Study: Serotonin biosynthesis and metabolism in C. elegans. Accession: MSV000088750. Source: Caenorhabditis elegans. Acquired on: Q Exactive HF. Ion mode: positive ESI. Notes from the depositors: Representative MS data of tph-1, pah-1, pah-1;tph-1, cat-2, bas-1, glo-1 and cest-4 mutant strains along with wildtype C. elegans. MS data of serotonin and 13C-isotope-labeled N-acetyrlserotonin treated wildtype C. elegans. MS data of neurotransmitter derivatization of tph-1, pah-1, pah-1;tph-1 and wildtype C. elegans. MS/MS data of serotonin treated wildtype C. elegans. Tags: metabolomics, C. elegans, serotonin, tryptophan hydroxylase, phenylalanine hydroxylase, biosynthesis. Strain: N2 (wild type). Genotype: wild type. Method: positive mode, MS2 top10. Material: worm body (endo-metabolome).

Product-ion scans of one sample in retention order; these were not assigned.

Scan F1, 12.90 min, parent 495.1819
154.942 3
172.952 7
184.073 5
192.957 2
210.968 7
228.978 5
237.102 3
341.179 49
389.295 10
421.145 5
463.296 4
477.171 100
477.312 8
495.182 86

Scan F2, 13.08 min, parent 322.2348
62.061 26
67.055 2
81.070 2
95.086 4
107.085 2
109.101 2
121.101 2
177.164 2
243.211 2
261.221 3
281.051 13
283.029 5
299.062 82
322.235 100

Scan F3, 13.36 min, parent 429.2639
123.042 1
125.021 7
137.057 2
139.037 1
141.034 18
151.073 2
155.050 2
160.076 1
165.089 2
179.104 2
184.073 4
193.120 2
195.100 1
197.097 2
207.135 1
211.113 1
235.167 2
249.183 2
267.139 1
277.214 3
283.188 1
295.169 1
323.219 2
327.198 1
367.183 10
385.232 2
395.259 5
429.265 100

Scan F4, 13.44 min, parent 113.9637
55.055 3
62.024 4
69.070 3
71.030 100
72.081 2
72.938 30
73.047 8
73.065 3
79.055 4
80.035 41
90.948 21
91.001 3
91.058 17
96.081 3
100.025 4
113.964 3

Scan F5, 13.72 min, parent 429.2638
123.042 2
125.021 11
137.057 2
139.037 2
141.034 28
151.073 2
155.050 4
160.076 2
165.089 2
169.066 1
183.082 2
184.073 4
193.120 2
197.097 2
207.136 1
211.113 2
221.152 2
225.129 2
235.167 2
239.107 1
239.144 2
253.159 2
277.214 2
283.188 2
323.220 3
355.192 2
395.259 5
429.265 100

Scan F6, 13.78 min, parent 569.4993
170.154 100
184.073 3
214.180 2
339.300 36
569.500 57

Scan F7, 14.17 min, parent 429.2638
95.086 2
125.021 17
139.037 3
141.034 31
155.050 3
160.076 6
162.055 1
184.073 8
193.120 2
197.097 2
199.076 2
201.056 2
225.128 2
235.167 2
253.159 2
271.134 2
281.190 2
283.188 2
299.128 2
313.144 2
327.159 1
327.195 2
329.176 1
341.212 2
345.712 2
382.310 2
395.258 3
429.265 100

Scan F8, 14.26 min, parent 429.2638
109.026 2
123.042 2
125.021 14
139.037 3
141.034 42
151.073 2
155.050 4
160.076 5
169.065 2
181.084 2
183.081 2
184.073 5
197.097 3
225.128 2
249.183 2
277.213 2
281.154 2
283.188 3
299.165 2
309.204 2
313.145 2
313.180 2
323.219 2
327.197 2
341.212 2
395.259 4
412.321 2
429.264 100

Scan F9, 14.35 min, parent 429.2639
92.036 2
109.026 2
123.042 2
125.021 13
139.037 3
141.034 36
155.050 4
160.076 3
169.066 2
183.081 2
184.074 5
195.099 1
197.097 3
211.113 2
225.129 2
235.167 1
267.177 1
277.214 2
283.188 3
285.150 1
287.130 2
299.128 1
313.145 1
313.180 2
329.175 1
395.258 5
412.321 2
429.265 100

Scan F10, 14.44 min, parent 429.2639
109.026 2
123.042 2
125.021 16
137.057 1
139.037 3
141.034 38
151.073 1
155.050 6
160.076 2
165.089 2
169.066 2
181.083 1
183.081 2
184.073 5
197.097 4
211.113 2
215.071 1
221.151 2
225.128 1
277.214 2
283.188 5
285.112 1
285.150 2
299.165 1
323.220 2
327.197 2
395.259 4
429.264 100

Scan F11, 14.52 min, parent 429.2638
80.024 2
125.021 17
137.058 2
139.037 3
141.034 44
153.052 3
155.050 7
160.076 2
183.081 3
184.073 6
197.097 3
211.113 2
225.129 2
235.167 2
239.143 2
257.119 2
267.175 2
271.134 3
283.188 2
299.129 2
313.181 2
315.159 2
341.177 2
341.213 2
355.192 2
361.921 2
395.257 3
429.265 100

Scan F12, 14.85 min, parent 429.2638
73.047 3
85.029 2
91.058 5
92.037 3
125.021 20
139.037 3
141.034 51
149.045 3
153.053 2
155.050 6
160.076 3
167.056 3
183.081 4
184.074 7
197.097 4
211.113 4
215.071 2
225.129 2
243.102 3
277.214 2
283.188 3
285.113 3
345.217 3
359.028 12
360.028 2
388.259 6
395.260 2
429.264 100

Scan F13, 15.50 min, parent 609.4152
160.076 18
450.348 56
609.416 100

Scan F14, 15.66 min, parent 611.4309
160.076 58
293.295 39
452.364 43
611.432 100

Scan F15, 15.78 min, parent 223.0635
57.071 17
67.055 23
69.070 16
81.034 15
81.070 32
83.050 21
83.086 25
90.918 11
93.037 21
93.070 18
95.086 38
97.101 22
109.101 29
112.967 13
121.101 20
134.027 14
153.987 11
205.195 20
209.012 16
223.064 100

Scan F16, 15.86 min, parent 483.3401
160.076 100
324.272 11
483.341 59

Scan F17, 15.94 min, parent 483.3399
160.076 100
324.272 11
483.341 66

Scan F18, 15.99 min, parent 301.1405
56.063 2
62.061 5
67.055 2
69.070 3
71.973 2
86.097 5
104.107 9
119.030 3
133.975 3
184.074 4
240.100 6
244.843 3
274.826 3
281.156 8
290.161 8
301.141 100

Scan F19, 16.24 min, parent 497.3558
160.076 100
338.287 20
497.356 65

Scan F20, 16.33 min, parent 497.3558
160.076 100
338.287 18
389.295 3
497.356 72

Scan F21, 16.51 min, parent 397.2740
80.024 3
108.055 2
125.021 13
141.034 31
155.050 5
169.066 2
183.082 2
197.097 4
211.112 3
225.092 2
225.128 2
226.100 2
239.107 3
239.144 2
253.123 3
253.159 2
267.138 3
277.213 4
281.154 3
281.191 2
291.229 6
295.170 3
295.206 1
309.186 1
309.222 2
351.233 1
379.264 6
397.274 100

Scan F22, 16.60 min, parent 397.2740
80.024 4
92.036 2
94.039 2
121.062 2
125.021 11
141.034 36
155.050 5
169.066 2
183.081 2
197.097 4
211.113 3
225.129 2
226.100 3
239.107 4
239.144 2
253.123 3
253.160 3
267.139 3
267.175 3
277.214 4
281.154 4
291.229 6
295.171 1
295.207 3
309.222 2
337.217 2
379.264 9
397.275 100

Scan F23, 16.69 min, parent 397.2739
80.024 3
121.063 2
125.021 12
141.034 33
155.050 5
169.066 3
183.081 2
197.097 3
211.112 2
225.092 2
225.128 3
226.100 3
239.108 5
239.144 2
253.123 4
253.159 4
267.139 4
267.175 3
277.214 3
281.154 2
281.191 3
291.229 8
295.206 3
305.245 2
309.222 3
337.218 1
379.264 8
397.275 100

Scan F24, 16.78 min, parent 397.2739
80.024 3
125.021 14
141.034 36
155.050 6
169.066 2
183.082 2
184.074 2
197.097 4
211.112 3
225.128 3
226.100 3
239.108 5
239.144 3
253.123 4
253.159 2
267.138 3
267.175 2
277.214 4
281.155 2
281.191 2
291.230 6
295.206 3
309.222 3
323.239 1
351.233 2
379.264 8
379.301 1
397.275 100

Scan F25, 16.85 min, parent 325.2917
57.070 2
62.061 7
69.070 2
75.026 55
83.086 3
93.037 100
95.034 3
95.086 3
115.058 3
116.053 3
261.895 4
297.260 2
325.292 88

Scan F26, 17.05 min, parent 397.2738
80.024 3
125.021 21
141.034 38
151.073 2
155.050 6
169.066 3
183.081 3
197.097 5
211.076 2
211.113 2
225.092 2
225.128 3
226.100 3
239.107 5
239.143 3
253.123 3
253.160 3
267.138 2
267.174 2
277.214 5
281.190 3
291.229 6
295.170 1
295.207 2
297.186 2
309.223 3
379.264 7
397.275 100

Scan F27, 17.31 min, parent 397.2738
80.024 3
125.021 25
141.034 35
155.050 7
169.065 3
197.097 5
211.076 2
211.113 5
225.092 3
225.128 2
226.099 4
239.108 5
239.143 4
241.087 2
253.123 2
253.159 2
262.227 2
267.138 1
267.175 2
277.214 4
281.155 1
281.191 3
291.230 7
295.206 2
297.186 2
309.222 4
379.264 8
397.275 100

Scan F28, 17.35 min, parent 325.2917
62.061 5
69.070 3
75.026 58
83.086 3
93.037 100
95.086 3
116.053 2
261.894 5
325.292 89

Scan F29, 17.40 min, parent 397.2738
80.024 3
125.021 34
139.037 2
141.034 36
155.050 9
169.066 2
183.082 3
184.074 2
197.097 6
211.076 3
211.113 5
225.092 4
225.128 3
226.099 5
239.108 6
239.144 3
241.087 2
253.123 3
253.159 3
267.139 2
277.214 4
281.155 2
281.190 3
291.230 8
295.206 4
309.222 3
379.264 10
397.275 100

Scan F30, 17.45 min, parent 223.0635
57.070 6
67.055 4
69.070 5
81.070 9
83.086 3
93.037 4
95.086 8
97.101 5
107.086 5
109.101 5
118.890 4
121.101 5
135.117 6
205.195 6
207.032 12
209.012 7
215.747 4
223.064 100

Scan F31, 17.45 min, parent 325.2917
62.061 3
69.070 2
75.026 54
81.070 2
83.086 2
93.037 100
95.086 4
115.057 2
261.895 3
302.059 7
325.292 85

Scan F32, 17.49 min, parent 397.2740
80.024 2
125.021 40
139.037 2
141.034 40
155.050 9
169.065 3
183.081 3
197.097 9
211.076 3
211.113 5
225.092 4
225.128 4
226.100 6
239.107 5
239.144 3
241.087 3
253.123 3
253.159 2
267.139 2
267.175 3
277.214 6
281.191 2
291.229 7
295.206 4
309.222 4
379.264 10
379.300 2
397.275 100

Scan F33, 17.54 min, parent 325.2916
69.070 2
75.026 61
81.070 2
83.086 2
93.037 100
95.086 3
115.057 3
116.053 2
261.894 3
302.059 10
325.292 81

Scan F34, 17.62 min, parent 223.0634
55.055 28
57.070 27
61.958 16
69.070 51
81.070 24
83.086 38
93.037 28
93.070 24
95.086 33
99.081 19
101.970 17
107.086 20
109.101 37
110.017 16
121.101 18
123.117 19
149.097 19
163.148 20
179.116 18
223.064 100

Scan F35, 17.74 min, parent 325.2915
69.070 2
75.026 54
83.086 2
93.037 100
116.053 2
261.895 3
325.292 74

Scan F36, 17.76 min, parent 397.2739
80.024 3
92.036 3
109.101 2
125.021 32
139.037 3
141.034 48
155.050 15
169.066 5
183.081 5
197.097 6
211.076 5
211.113 3
225.128 2
226.100 9
239.108 7
239.144 2
240.115 3
241.087 5
241.123 2
253.123 3
253.160 3
269.155 3
277.214 4
281.191 3
291.229 8
379.264 10
379.335 2
397.274 100

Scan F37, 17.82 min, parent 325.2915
69.070 2
75.026 57
81.070 3
83.086 3
92.036 2
93.037 100
95.086 4
115.057 2
261.894 3
325.292 86

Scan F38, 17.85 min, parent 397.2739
80.024 5
92.036 2
108.055 1
125.021 32
130.006 2
139.037 4
141.034 50
155.050 15
169.066 7
171.045 2
183.081 5
197.097 5
199.148 2
211.076 4
211.113 3
225.128 2
226.100 8
239.107 10
239.144 3
240.116 2
241.087 4
253.123 3
253.160 2
277.214 5
291.229 8
379.264 13
379.299 3
397.274 100

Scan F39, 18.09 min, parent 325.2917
69.070 3
75.026 58
81.070 3
83.086 3
93.037 100
95.086 3
97.101 4
115.057 2
116.053 2
261.895 3
325.292 84

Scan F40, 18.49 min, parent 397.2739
69.070 3
71.086 4
85.952 2
95.086 4
125.021 30
130.006 3
133.101 3
139.037 6
141.034 79
147.117 2
155.050 14
169.066 7
171.045 3
183.082 7
184.074 3
197.061 2
197.097 3
211.077 6
225.092 3
239.108 3
285.185 14
291.230 3
305.245 3
351.306 3
369.315 4
379.264 6
379.300 11
397.274 100

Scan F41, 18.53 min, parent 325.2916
75.026 64
93.037 100
116.053 3
261.895 3
325.292 90

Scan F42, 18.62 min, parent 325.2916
75.026 59
93.037 100
116.053 3
325.292 83

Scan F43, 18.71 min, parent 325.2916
75.026 56
93.037 100
116.053 2
325.292 79

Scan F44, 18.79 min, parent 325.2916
75.026 62
93.037 100
116.053 2
261.895 3
325.292 80

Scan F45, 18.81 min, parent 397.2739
57.070 2
71.050 2
81.070 3
91.058 2
95.086 3
97.101 3
98.019 2
115.964 2
125.021 29
139.037 7
141.034 100
152.034 2
155.050 14
155.851 2
171.045 4
184.073 3
202.801 2
211.077 3
225.091 3
247.988 3
359.030 3
366.345 2
379.300 5
380.306 2
397.274 97

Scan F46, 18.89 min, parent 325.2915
75.026 59
93.037 100
116.053 2
325.292 84

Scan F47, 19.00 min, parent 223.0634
51.067 2
52.948 2
69.070 2
80.099 2
81.070 4
83.086 3
91.058 4
92.036 3
97.101 4
121.101 3
140.960 3
145.101 3
168.899 2
207.032 8
209.012 5
216.943 2
223.064 100

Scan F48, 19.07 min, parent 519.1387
65.013 3
73.047 8
91.058 18
93.966 2
95.086 5
110.053 2
129.063 3
137.974 3
149.045 17
167.056 18
209.854 3
223.064 4
225.043 3
239.095 8
281.050 13
299.062 100
325.067 3
344.976 15
359.029 10
409.986 3
415.036 10
452.268 3
498.208 3
503.108 25
513.234 3
515.551 3
519.139 9

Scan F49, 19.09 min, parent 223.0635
57.070 16
64.073 11
69.070 32
83.086 18
89.102 14
95.086 25
97.065 20
97.101 41
99.952 13
121.101 19
193.937 16
223.064 100

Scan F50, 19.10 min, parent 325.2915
75.026 65
93.037 100
116.053 3
297.260 2
325.292 86

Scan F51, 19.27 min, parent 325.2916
75.026 66
93.037 100
116.053 2
325.292 86
